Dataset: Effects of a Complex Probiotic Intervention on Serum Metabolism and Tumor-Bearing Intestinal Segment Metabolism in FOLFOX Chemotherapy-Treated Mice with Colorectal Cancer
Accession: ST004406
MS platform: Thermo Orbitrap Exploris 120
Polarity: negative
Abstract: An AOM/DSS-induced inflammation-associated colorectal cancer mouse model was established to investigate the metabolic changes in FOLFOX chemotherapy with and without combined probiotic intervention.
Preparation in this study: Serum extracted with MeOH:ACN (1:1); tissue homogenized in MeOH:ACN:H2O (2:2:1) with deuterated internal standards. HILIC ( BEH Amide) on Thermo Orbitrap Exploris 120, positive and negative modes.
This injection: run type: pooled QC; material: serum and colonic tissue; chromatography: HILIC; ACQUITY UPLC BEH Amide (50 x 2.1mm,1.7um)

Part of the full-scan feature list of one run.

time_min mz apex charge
0.13 141.016 2.7e6 -
0.19 146.965 2.1e6 -
0.20 666.057 2.8e7 1
0.20 98.949 7.8e6 -
0.20 489.276 5.6e6 -
0.20 141.016 4.0e6 -
0.22 349.001 3.3e7 1
0.22 335.058 8.7e6 -
0.22 204.980 7.2e6 -
0.22 245.011 2.7e6 -
0.23 465.303 8.7e8 1
0.23 172.991 5.6e8 1
0.23 187.006 4.2e8 1
0.23 321.042 1.5e8 1
0.23 201.022 1.4e8 1
0.23 188.985 1.2e8 1
0.23 265.147 8.2e7 1
0.23 333.006 3.9e7 1
0.23 479.318 3.3e7 -
0.23 293.178 2.4e7 1
0.23 203.001 2.3e7 1
0.23 477.302 1.8e7 -
0.23 493.333 1.5e7 -
0.23 93.034 9.4e6 -
0.23 363.017 9.0e6 -
0.23 245.048 7.1e6 -
0.23 153.019 6.0e6 -
0.23 337.037 5.9e6 -
0.23 309.173 5.8e6 -
0.23 259.082 4.9e6 -
0.23 505.333 4.6e6 -
0.23 353.199 3.7e6 -
0.23 173.990 2.7e6 -
0.23 335.022 1.9e6 -
0.24 311.167 2.1e8 1
0.24 325.183 2.0e8 1
0.24 339.198 1.1e8 1
0.24 353.032 4.3e6 -
0.24 247.027 4.0e6 -
0.25 212.001 2.6e9 1
0.25 297.152 5.5e7 1
0.25 446.992 1.5e7 1
0.25 79.957 1.3e7 -
0.25 188.001 1.3e7 -
0.25 425.010 1.2e7 -
0.25 462.966 8.8e6 -
0.25 126.904 7.8e6 -
0.25 79.955 5.8e6 -
0.25 91.020 5.8e6 -
0.25 470.067 3.9e6 -
0.25 80.965 3.2e6 -
0.26 223.027 7.0e8 -
0.26 239.059 5.7e8 -
0.26 313.077 3.9e8 1
0.26 165.040 3.9e8 1
0.26 297.046 1.4e8 -
0.26 224.026 8.6e7 1
0.26 240.058 7.6e7 1
0.26 225.024 6.6e7 -
0.26 241.055 5.2e7 -
0.26 166.040 3.8e7 -
0.26 298.045 3.2e7 -
0.26 373.044 2.7e7 1
0.26 112.985 2.5e7 -
0.26 299.025 2.5e7 -
0.26 746.165 2.0e7 1
0.26 299.042 1.9e7 -
0.26 149.009 1.7e7 -
0.26 371.064 1.6e7 1
0.26 894.201 1.4e7 -
0.26 895.202 1.3e7 1
0.26 821.184 1.2e7 -
0.26 672.146 1.2e7 1
0.26 425.162 1.2e7 -
0.26 447.062 1.2e7 1
0.26 574.449 1.1e7 1
0.26 968.220 9.2e6 1
0.26 588.464 7.4e6 -
0.26 616.459 6.6e6 -
0.26 431.031 6.0e6 1
0.26 132.045 5.7e6 -
0.26 300.025 5.5e6 -
0.26 375.023 5.5e6 -
0.26 357.012 5.3e6 -
0.26 719.146 5.0e6 -
0.26 823.182 4.9e6 -
0.26 571.110 4.8e6 -
0.26 303.051 4.6e6 -
0.26 445.083 4.5e6 -
0.26 505.049 4.4e6 1
0.26 598.128 4.0e6 1
0.26 646.128 3.6e6 -
0.26 721.145 3.5e6 -
0.26 317.070 3.3e6 -
0.26 282.993 3.3e6 -
0.26 647.126 3.2e6 -
0.26 498.099 3.1e6 -
0.26 227.996 2.4e6 -
0.26 206.996 2.2e6 -
0.27 653.298 3.0e7 1
0.27 602.444 1.1e7 -
0.27 217.017 1.0e7 -
0.27 1042.238 5.1e6 1
0.27 233.011 4.6e6 -
0.27 521.081 4.5e6 -
0.27 279.994 3.2e6 -
0.27 701.532 3.1e6 -
0.27 1116.256 2.3e6 1
0.28 181.991 3.8e7 -
0.28 158.060 3.0e7 -
0.28 413.197 1.1e7 -
0.30 429.193 1.6e7 -
0.30 144.045 1.4e7 -
0.31 279.232 2.6e9 1
0.31 281.247 2.3e9 1
0.31 327.232 1.2e9 -
0.31 303.232 8.3e8 -
0.31 283.263 3.4e8 1
0.31 561.487 1.4e8 -
0.31 329.248 1.3e8 -
0.31 309.279 8.1e7 -
0.31 559.471 6.9e7 -
0.31 331.263 6.3e7 -
0.31 535.471 5.0e7 1
0.31 307.263 4.7e7 -
0.31 137.024 3.9e7 -
0.31 355.263 2.2e7 -
0.31 585.487 1.7e7 -
0.31 311.295 1.2e7 -
0.31 557.455 1.1e7 -
0.31 357.279 1.1e7 -
0.31 533.456 1.1e7 -
0.31 297.279 7.7e6 -
0.31 509.456 6.8e6 -
0.31 237.148 5.4e6 -
0.31 333.278 5.2e6 -
0.31 774.541 3.9e6 -
0.31 199.169 2.5e6 -
0.31 335.294 1.9e6 -
0.32 816.572 3.1e7 -
0.33 819.547 1.3e7 1
0.33 821.561 6.4e6 -
0.33 843.547 4.6e6 -
0.33 867.546 4.3e6 -
0.34 847.577 8.7e6 -
0.34 146.965 6.1e6 -
0.34 361.235 2.4e6 -
0.35 249.006 1.1e7 -
0.35 363.250 3.1e6 -
0.35 427.268 2.7e6 1
0.35 429.284 2.4e6 -
0.35 364.209 2.1e6 -
0.36 254.980 7.1e7 1
0.36 429.193 1.2e7 1
0.36 377.235 9.2e6 1
0.36 375.219 8.5e6 1
0.36 335.078 3.1e6 -
0.36 605.453 2.8e6 -
0.36 175.024 2.5e6 -
0.36 204.980 2.3e6 -
0.36 627.460 2.2e6 -
0.36 379.251 2.1e6 -
0.36 625.445 2.0e6 -
0.37 631.469 1.2e7 1
0.37 609.485 6.9e6 1
0.37 584.473 4.3e6 -
0.37 673.444 4.1e6 1
0.37 587.501 3.8e6 -
0.37 629.451 3.6e6 -
0.37 633.484 3.3e6 -
0.37 611.501 2.6e6 -
0.37 591.533 1.9e6 -
0.38 327.232 5.3e8 1
0.38 561.486 6.0e7 1
0.38 559.471 4.8e7 1
0.38 535.471 4.1e7 1
0.38 427.178 3.3e7 1
0.38 263.022 2.4e7 1
0.38 269.247 2.2e7 -
0.38 344.152 2.0e7 -
0.38 655.470 2.0e7 -
0.38 538.490 1.1e7 -
0.38 607.470 9.9e6 1
0.38 539.503 5.8e6 -
0.38 677.452 5.1e6 -
0.38 581.453 4.4e6 1
0.38 119.975 2.3e6 -
0.38 597.426 2.1e6 -
0.39 255.232 1.3e9 1
0.39 253.216 1.7e8 1
0.39 227.201 9.3e7 1
0.39 511.471 2.4e7 1
0.39 241.216 2.1e7 1
0.39 225.185 1.6e7 -
0.39 251.201 1.3e7 -
0.39 171.056 9.2e6 -
0.39 533.455 8.7e6 1
0.39 557.454 8.7e6 -
0.39 249.185 8.1e6 -
0.39 509.455 7.3e6 -
